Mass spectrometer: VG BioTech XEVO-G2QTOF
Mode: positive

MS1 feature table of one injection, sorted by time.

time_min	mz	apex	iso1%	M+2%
8.31	441.307	1.4e2	-	-
8.31	153.125	1.4e2	-	-
8.32	297.246	1.7e2	-	-
8.34	94.044	2.3e2	-	-
8.34	90.503	2.3e2	-	-
8.35	302.307	1.3e2	-	-
8.35	419.263	3.4e2	-	-
8.35	423.293	1.8e2	-	-
8.35	223.988	1.3e2	-	-
8.36	281.248	2.5e2	-	-
8.36	295.226	2.4e2	-	-
8.36	694.424	1.2e2	-	-
8.36	500.341	3.0e2	-	-
8.36	158.961	2.7e2	-	-
8.37	368.154	4.8e2	-	-
8.37	367.651	4.5e2	-	-
8.37	453.264	2.9e2	-	-
8.37	199.165	1.5e2	-	-
8.37	153.131	1.3e2	-	-
8.38	659.366	4.4e2	49	-
8.38	419.258	2.1e2	-	-
8.38	406.282	1.3e2	-	-
8.38	267.174	5.3e2	-	-
8.38	350.674	4.0e2	-	-
8.38	515.316	2.5e2	-	-
8.38	443.314	2.5e2	-	-
8.38	498.308	2.2e2	-	-
8.38	677.383	1.8e2	-	-
8.38	351.182	1.6e2	-	-
8.38	128.104	1.6e2	-	-
8.38	469.251	1.5e2	-	-
8.39	694.408	3.5e2	-	-
8.39	706.339	2.4e2	44	-
8.39	705.337	1.8e2	-	-
8.39	358.167	1.7e2	-	-
8.39	190.956	1.5e2	-	-
8.40	694.400	5.7e2	41	-
8.40	350.682	2.1e2	-	-
8.40	244.210	1.8e2	-	-
8.40	454.264	1.3e2	-	-
